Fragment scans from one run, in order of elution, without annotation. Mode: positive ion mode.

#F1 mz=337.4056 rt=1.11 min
> [205.0797,1000]
> [267.0649,886]
> [189.0142,736]
> [249.0663,319]
> [143.0758,281]
> [231.0710,216]
> [206.1270,178]
> [221.0605,162]
> [268.0408,105]
> [190.0724,84]
> [189.1734,66]
> [232.0754,52]
> [144.0555,46]
> [267.2856,41]

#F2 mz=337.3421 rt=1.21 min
> [205.0841,1000]
> [267.0304,836]
> [189.0415,711]
> [249.0723,378]
> [231.0429,290]
> [143.1017,263]
> [206.0688,200]
> [221.0641,136]
> [268.0993,125]
> [267.1844,92]
> [190.0081,86]
> [115.1012,81]
> [250.1020,66]
> [193.0539,47]

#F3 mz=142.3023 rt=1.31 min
> [124.1157,1000]
> [112.1415,297]

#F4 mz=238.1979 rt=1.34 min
> [206.0304,1000]
> [118.0375,106]
> [206.2009,101]
> [192.9870,77]
> [191.9539,74]
> [219.1685,60]
> [219.9883,45]
> [178.9593,38]
> [207.0427,37]
> [214.1548,29]
> [234.1472,25]
> [220.2466,25]
> [235.0719,23]
> [137.0216,19]

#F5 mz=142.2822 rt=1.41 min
> [124.0902,1000]
> [113.9500,959]
> [125.0843,680]
> [124.2512,653]

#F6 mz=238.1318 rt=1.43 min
> [206.0395,1000]
> [219.0645,129]
> [118.0184,105]
> [194.9903,78]
> [206.9994,67]
> [191.9991,59]
> [191.0050,59]
> [195.1815,40]
> [221.2124,40]
> [208.9436,36]
> [219.9831,29]
> [221.0190,28]
> [215.2718,26]
> [209.8972,25]

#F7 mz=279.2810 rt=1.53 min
> [219.9781,1000]
> [245.2981,826]
> [201.0031,816]
> [180.0729,716]
> [249.0530,618]
> [218.8943,501]
> [238.8661,501]
> [175.9592,473]
> [261.0058,453]
> [219.0558,438]
> [235.0094,420]
> [228.9185,398]
> [253.9907,381]
> [147.0860,332]

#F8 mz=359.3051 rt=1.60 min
> [341.3129,1000]
> [342.2597,427]
> [313.9806,115]
> [311.1157,72]
> [315.1412,69]
> [323.0917,64]
> [340.2159,61]
> [229.9303,50]
> [153.1470,47]
> [288.9494,44]
> [242.9905,38]
> [324.9908,35]
> [125.1155,34]
> [284.0217,34]

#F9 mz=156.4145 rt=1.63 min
> [124.1119,1000]
> [139.1781,640]
> [142.1447,301]
> [137.1779,156]
> [112.9264,85]
> [121.0835,47]

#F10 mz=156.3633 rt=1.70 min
> [124.1030,1000]
> [101.0532,497]
> [137.8968,450]
> [113.0158,446]
> [111.0417,68]

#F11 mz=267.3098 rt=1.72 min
> [189.0099,1000]
> [205.0593,625]
> [143.0807,458]
> [249.0371,350]
> [205.2237,95]
> [206.0636,90]
> [250.0055,73]
> [189.1949,68]
> [221.1706,63]
> [144.0191,62]
> [231.0255,49]
> [203.9861,48]
> [220.1753,48]
> [115.0585,48]

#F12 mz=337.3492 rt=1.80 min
> [205.0694,1000]
> [267.0568,907]
> [189.0436,878]
> [249.0388,417]
> [231.0396,258]
> [143.0949,245]
> [206.0928,164]
> [221.0855,153]
> [268.0726,143]
> [190.0789,118]
> [115.1077,60]
> [203.0774,55]
> [232.1300,42]
> [144.0663,36]

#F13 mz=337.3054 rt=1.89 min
> [205.0921,1000]
> [267.0543,781]
> [189.0353,729]
> [249.0589,305]
> [143.0604,264]
> [231.0815,254]
> [206.0918,159]
> [221.0935,152]
> [268.0538,114]
> [190.0260,110]
> [203.0692,51]
> [232.0608,50]
> [250.0354,48]
> [222.1095,37]

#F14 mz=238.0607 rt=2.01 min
> [206.0567,1000]
> [207.0356,162]
> [118.0446,131]
> [191.9557,102]
> [219.0931,93]
> [151.9696,86]
> [193.9281,76]
> [217.9913,67]
> [190.0451,60]
> [217.0770,59]
> [196.0541,59]
> [208.0537,53]
> [165.1149,51]
> [121.1467,49]

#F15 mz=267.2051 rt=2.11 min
> [189.0177,1000]
> [205.0773,837]
> [143.0375,344]
> [249.0678,308]
> [221.0457,187]
> [206.1036,140]
> [222.0132,78]
> [205.2426,73]
> [140.9400,66]
> [190.0071,62]
> [203.0211,57]
> [144.0227,56]
> [231.0856,50]
> [247.1272,49]

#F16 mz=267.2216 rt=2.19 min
> [189.0574,1000]
> [205.0779,691]
> [143.0639,509]
> [249.0760,402]
> [221.0784,145]
> [190.0409,132]
> [220.0900,120]
> [206.0535,95]
> [249.9526,74]
> [247.1934,52]
> [136.1434,43]
> [203.0506,42]
> [239.1469,40]
> [116.1156,38]

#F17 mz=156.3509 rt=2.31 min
> [124.0710,1000]
> [148.9588,963]
> [114.1469,656]
> [110.0508,411]
> [139.0824,390]
> [131.9856,172]

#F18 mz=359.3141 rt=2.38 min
> [341.2953,1000]
> [342.2985,239]
> [343.2137,147]
> [322.9977,91]
> [232.0219,69]
> [339.8343,51]
> [241.0842,51]
> [289.0348,49]
> [356.8041,46]
> [267.1154,45]
> [310.0893,40]
> [336.8032,39]
> [340.1664,34]
> [243.1205,33]

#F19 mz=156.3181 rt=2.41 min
> [113.9282,1000]
> [124.0846,618]
> [124.7365,84]

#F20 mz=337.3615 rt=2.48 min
> [205.0999,1000]
> [267.0482,921]
> [189.0451,771]
> [249.0600,327]
> [231.0471,288]
> [143.1063,277]
> [206.0647,168]
> [221.0914,145]
> [268.0371,118]
> [190.0798,99]
> [250.0589,89]
> [203.0844,63]
> [115.0811,47]
> [144.0566,37]

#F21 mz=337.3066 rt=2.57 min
> [205.0767,1000]
> [267.0414,810]
> [189.0480,661]
> [249.0746,256]
> [231.0385,252]
> [143.0623,220]
> [206.1050,172]
> [221.0793,135]
> [268.0197,128]
> [190.0391,101]
> [250.0954,82]
> [115.1212,59]
> [232.0891,49]
> [203.1009,43]

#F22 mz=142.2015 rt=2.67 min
> [125.0844,1000]

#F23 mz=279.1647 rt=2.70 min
> [218.8629,1000]
> [219.0671,654]
> [219.9787,467]
> [255.1117,461]
> [177.0858,404]
> [180.0179,387]
> [216.0218,353]
> [250.0534,300]
> [262.2098,280]
> [191.0220,278]
> [182.0530,272]
> [149.0292,267]
> [255.8533,265]
> [234.8960,263]

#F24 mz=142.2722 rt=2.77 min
> [125.1157,1000]
> [114.0216,322]
> [124.2045,75]

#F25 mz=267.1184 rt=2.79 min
> [189.0121,1000]
> [205.0529,707]
> [143.0529,446]
> [249.0742,245]
> [206.0991,221]
> [221.0833,170]
> [248.0779,111]
> [247.1017,107]
> [190.0201,70]
> [249.9949,58]
> [203.0499,46]
> [220.1278,46]
> [143.9579,44]
> [155.0234,34]

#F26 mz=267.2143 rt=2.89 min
> [189.0551,1000]
> [205.0924,938]
> [143.0811,539]
> [249.0282,247]
> [221.0233,138]
> [248.0346,112]
> [220.0657,106]
> [144.1073,99]
> [206.1155,99]
> [189.9568,89]
> [249.2848,71]
> [247.2332,68]
> [250.0847,61]
> [203.0557,56]

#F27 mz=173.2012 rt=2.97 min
> [153.2090,1000]
> [130.9186,820]
> [155.1448,590]
> [130.0312,29]

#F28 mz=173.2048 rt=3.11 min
> [155.1332,1000]
> [141.0219,449]
> [130.9870,313]
> [113.0843,293]
> [129.1088,260]
> [143.1188,219]
> [111.0834,83]
> [148.9658,48]

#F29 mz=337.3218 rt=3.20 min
> [205.1103,1000]
> [267.0410,855]
> [189.0398,791]
> [143.0701,302]
> [249.0521,280]
> [231.0712,253]
> [206.0995,184]
> [268.0572,136]
> [221.0950,136]
> [190.0245,102]
> [250.0429,61]
> [115.1418,58]
> [319.0766,49]
> [232.0645,46]

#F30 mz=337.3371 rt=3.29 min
> [205.0884,1000]
> [267.0423,827]
> [189.0400,729]
> [249.0484,307]
> [231.0588,288]
> [143.0503,252]
> [268.0204,204]
> [206.1047,152]
> [190.0208,118]
> [221.0454,104]
> [250.0775,82]
> [232.0031,46]
> [144.0653,46]
> [319.0712,39]

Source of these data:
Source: Fungi
Acquired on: amaZon X
Preparation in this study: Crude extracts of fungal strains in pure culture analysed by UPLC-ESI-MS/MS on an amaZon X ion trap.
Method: UPLC-ESI-MS/MS, amaZon X
Material: crude extract of pure fungal culture
Setting: root endosphere isolate
Project: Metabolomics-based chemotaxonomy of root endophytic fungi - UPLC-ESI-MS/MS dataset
